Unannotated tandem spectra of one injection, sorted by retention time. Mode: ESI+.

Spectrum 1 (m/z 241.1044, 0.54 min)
241.1021 = 100
153.0527 = 6
98.9842 = 5
85.0288 = 5

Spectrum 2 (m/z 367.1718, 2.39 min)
367.1725 = 100
234.0864 = 29
63.0602 = 5

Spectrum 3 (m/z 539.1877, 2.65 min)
539.1882 = 100
175.0364 = 79
464.2247 = 3
183.8178 = 3
323.7087 = 2

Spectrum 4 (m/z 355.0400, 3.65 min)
355.0435 = 100
206.1591 = 7
206.1789 = 7
161.0587 = 6
181.0498 = 6

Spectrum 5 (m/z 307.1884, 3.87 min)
307.1878 = 100
107.0855 = 10
95.0859 = 9
93.0700 = 9
161.0963 = 8
289.1798 = 8
115.0755 = 7
135.0803 = 7
201.0267 = 6
91.0477 = 6
154.8921 = 6
176.0275 = 6
108.0429 = 6
57.9717 = 6
51.9199 = 5
58.0300 = 5

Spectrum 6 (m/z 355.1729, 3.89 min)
355.1723 = 100
187.9823 = 4
97.0651 = 4

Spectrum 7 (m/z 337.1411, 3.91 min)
123.0803 = 100
277.0866 = 85
55.0547 = 69
63.9347 = 63

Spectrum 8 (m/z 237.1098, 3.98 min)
237.1099 = 100
219.1379 = 10
177.0913 = 8
109.0646 = 7
92.9485 = 6
107.1158 = 6
161.0980 = 6
95.0857 = 6
195.0023 = 6
105.9437 = 5
138.8495 = 5
73.8858 = 5

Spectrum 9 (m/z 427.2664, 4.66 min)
95.0854 = 100
81.0702 = 76
123.0804 = 72
125.0956 = 72
97.0647 = 70
109.1012 = 56
273.0785 = 54
137.0960 = 50
141.0910 = 45
97.1014 = 45
146.1088 = 43
58.9611 = 37
53.9446 = 36
105.0696 = 36

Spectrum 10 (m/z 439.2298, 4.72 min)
439.2245 = 100
125.0956 = 10
97.1012 = 7
297.7386 = 7
95.0856 = 7
143.8932 = 7
121.1334 = 6
89.0251 = 6
55.0547 = 6
53.9728 = 6
52.9975 = 5

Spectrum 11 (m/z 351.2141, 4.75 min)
351.2143 = 100
107.0851 = 3
125.0963 = 3
333.2044 = 3
276.2580 = 3
256.7551 = 3
105.0209 = 3
281.0364 = 3
93.0697 = 2
226.9384 = 2
129.8853 = 2
62.9748 = 2
50.9735 = 2

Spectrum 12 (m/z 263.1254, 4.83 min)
263.1248 = 100
121.1012 = 11
133.1015 = 7
107.0855 = 7
81.0700 = 7
161.0962 = 6
55.0549 = 6
151.0750 = 6
109.0646 = 6
93.0697 = 6
105.0702 = 6
163.1126 = 6
123.1175 = 5
177.2203 = 5
201.2194 = 5
257.7643 = 5

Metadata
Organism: Homo sapiens
Instrument: Q Exactive
Sample: method: C18 reverse phase, positive mode, Q Exactive; time: visit 1; material: stool; extract: ethanol-water (9:1); treatment: sleep restriction/sleep loss
Data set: ONR Primary - Stool
